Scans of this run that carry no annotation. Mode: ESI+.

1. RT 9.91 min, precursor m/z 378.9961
#ProductMz, Int.
111.9956, 330
151.0191, 395
152.0269, 67
185.0068, 999
215.9713, 216
216.9791, 588
241.0329, 364
288.9820, 210
305.9849, 278
378.9954, 144

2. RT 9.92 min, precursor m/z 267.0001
#ProductMz, Int.
73.0110, 66
111.0264, 38
112.0344, 33
113.0421, 999
129.0370, 104
136.9553, 40
144.0063, 110
145.0140, 36
152.0656, 35
161.0088, 35

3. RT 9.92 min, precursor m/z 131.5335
#ProductMz, Int.
78.9992, 54
79.0181, 13
87.0042, 32
88.0044, 999
97.0097, 369
111.0204, 65
113.0422, 15
113.9637, 29
115.9642, 271
116.9720, 39

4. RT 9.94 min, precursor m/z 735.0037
#ProductMz, Int.
111.9954, 196
151.0192, 236
185.0068, 999
201.0016, 48
215.9716, 147
216.9787, 473
241.0327, 305
288.9823, 365
305.9855, 339
378.9967, 872

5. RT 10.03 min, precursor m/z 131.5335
#ProductMz, Int.
78.9991, 42
87.0043, 29
88.0044, 999
97.0097, 395
106.0150, 17
111.0204, 75
113.0421, 14
113.9638, 23
115.9642, 285
116.9722, 37

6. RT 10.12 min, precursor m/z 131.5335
#ProductMz, Int.
78.9991, 51
87.0042, 22
88.0044, 999
97.0097, 375
100.0143, 19
106.0149, 16
111.0204, 59
113.9639, 19
115.9642, 276
116.9722, 37

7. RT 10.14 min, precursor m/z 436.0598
#ProductMz, Int.
73.0111, 163
104.9829, 333
113.0421, 999
115.0577, 152
136.9550, 700
145.0143, 230
147.0298, 422
168.9270, 316
210.9741, 142
226.9689, 216

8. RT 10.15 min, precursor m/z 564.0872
#ProductMz, Int.
97.0649, 78
104.9829, 81
111.0265, 61
113.0421, 999
129.0370, 102
142.9987, 131
145.0142, 221
163.0247, 80
194.9965, 78
429.0141, 77

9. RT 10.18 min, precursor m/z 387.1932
#ProductMz, Int.
57.0705, 72
71.0495, 96
83.0494, 174
101.0599, 65
175.0157, 625
227.0471, 39
231.0784, 100
275.0683, 151
331.1310, 999
387.1936, 161

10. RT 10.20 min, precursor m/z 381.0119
#ProductMz, Int.
94.1297, 15
111.9955, 179
113.0420, 30
152.0270, 31
176.0249, 13
185.0069, 999
193.8994, 18
250.9684, 16
290.9978, 231
381.0118, 130

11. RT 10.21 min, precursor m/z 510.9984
#ProductMz, Int.
113.0423, 283
136.9554, 69
153.0183, 370
248.0144, 103
298.0484, 88
299.0568, 85
327.0518, 67
341.0661, 999
341.1044, 73
373.0398, 67

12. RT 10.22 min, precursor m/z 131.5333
#ProductMz, Int.
78.9991, 51
79.0182, 14
87.0042, 12
88.0044, 999
97.0097, 372
106.0150, 11
111.0203, 71
113.9638, 15
115.9642, 278
116.9721, 41

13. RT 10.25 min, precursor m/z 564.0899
#ProductMz, Int.
111.0266, 68
113.0421, 999
129.0371, 91
142.9986, 83
145.0143, 234
158.9937, 74
161.0089, 77
163.0251, 129
194.9973, 76
429.0182, 88

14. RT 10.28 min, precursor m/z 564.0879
#ProductMz, Int.
111.0265, 80
113.0421, 999
129.0367, 97
142.9986, 118
145.0143, 224
158.9935, 70
161.0091, 87
163.0246, 126
194.9971, 76
429.0181, 78

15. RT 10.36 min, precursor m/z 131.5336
#ProductMz, Int.
78.9991, 53
87.0043, 12
88.0044, 999
97.0097, 372
98.9613, 13
106.0151, 14
111.0204, 75
113.0422, 15
115.9642, 268
116.9721, 39

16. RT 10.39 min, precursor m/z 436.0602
#ProductMz, Int.
73.0110, 141
97.0649, 123
104.9829, 265
113.0421, 999
129.0371, 154
136.9551, 473
145.0141, 138
147.0297, 142
168.9273, 322
282.9759, 106

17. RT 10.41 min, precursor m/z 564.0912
#ProductMz, Int.
73.0111, 64
111.0264, 65
113.0421, 999
129.0372, 112
142.9988, 117
145.0142, 238
158.9935, 73
163.0248, 138
194.9960, 74
429.0186, 153

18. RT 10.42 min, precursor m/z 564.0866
#ProductMz, Int.
111.0264, 65
113.0421, 999
129.0370, 100
142.9985, 132
145.0143, 199
158.9933, 51
161.0092, 85
163.0251, 91
194.9973, 82
429.0167, 155

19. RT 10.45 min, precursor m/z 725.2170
#ProductMz, Int.
111.9953, 36
113.0033, 125
113.0422, 25
216.9793, 99
218.9951, 25
241.0328, 20
282.9390, 157
305.9848, 43
335.2195, 999
412.9850, 109

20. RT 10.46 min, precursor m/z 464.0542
#ProductMz, Int.
74.0968, 184
103.0214, 85
113.0421, 437
134.9393, 134
134.9934, 117
145.0142, 46
163.0248, 84
166.9656, 999
198.9382, 30
328.9830, 31

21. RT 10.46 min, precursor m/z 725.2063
#ProductMz, Int.
71.9299, 53
111.9959, 66
113.0419, 144
216.9789, 168
282.9388, 128
335.2198, 999
370.7676, 56
412.9874, 121
496.2103, 59
502.6764, 63

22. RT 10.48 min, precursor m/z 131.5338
#ProductMz, Int.
78.9991, 51
87.0041, 15
88.0044, 999
97.0097, 336
106.0150, 13
111.0203, 68
113.0420, 19
113.9639, 14
115.9642, 300
116.9721, 40

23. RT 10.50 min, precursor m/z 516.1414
#ProductMz, Int.
69.0703, 237
97.0650, 196
101.0422, 192
104.9828, 230
113.0421, 999
113.0596, 309
129.0370, 447
187.0787, 195
194.9971, 284
235.0284, 216

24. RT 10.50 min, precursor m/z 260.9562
#ProductMz, Int.
73.0110, 619
75.0266, 157
78.9675, 105
91.0214, 97
104.9829, 999
105.9905, 115
106.9985, 531
136.9550, 646
147.0301, 114
168.9270, 253

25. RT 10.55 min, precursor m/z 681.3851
#ProductMz, Int.
158.9953, 705
174.9902, 280
185.0108, 306
189.0059, 839
213.0423, 417
247.0476, 535
285.0637, 254
351.1461, 286
369.1577, 999
387.1680, 668

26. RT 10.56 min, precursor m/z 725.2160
#ProductMz, Int.
111.9957, 21
113.0033, 256
113.0418, 26
216.9776, 32
217.9865, 24
218.9948, 72
282.3215, 19
282.9390, 294
335.2198, 999
412.9849, 313

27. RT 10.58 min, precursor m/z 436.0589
#ProductMz, Int.
73.0110, 143
97.0649, 99
104.9829, 245
113.0421, 999
129.0370, 200
136.9550, 575
145.0142, 133
147.0299, 151
168.9269, 298
267.0012, 87

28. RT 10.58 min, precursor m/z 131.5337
#ProductMz, Int.
69.0703, 24
78.9991, 51
88.0044, 999
97.0097, 333
97.0651, 13
100.0143, 16
111.0204, 81
113.0420, 47
115.9642, 267
116.9722, 34

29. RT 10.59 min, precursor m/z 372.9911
#ProductMz, Int.
73.0110, 189
97.0650, 51
104.9829, 317
106.9985, 85
113.0421, 999
129.0370, 68
136.9550, 406
145.0143, 159
147.0298, 111
168.9271, 199

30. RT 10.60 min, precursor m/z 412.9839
#ProductMz, Int.
111.9954, 117
113.0033, 942
113.0420, 187
131.0528, 93
133.0648, 226
216.9790, 125
218.9954, 66
259.0262, 234
282.9388, 999
412.9839, 273

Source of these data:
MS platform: Q Exactive
Method: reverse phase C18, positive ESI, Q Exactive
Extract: methanol-water 1:1
Material: Onions
Study: Burger ingredients common human diet
Keywords: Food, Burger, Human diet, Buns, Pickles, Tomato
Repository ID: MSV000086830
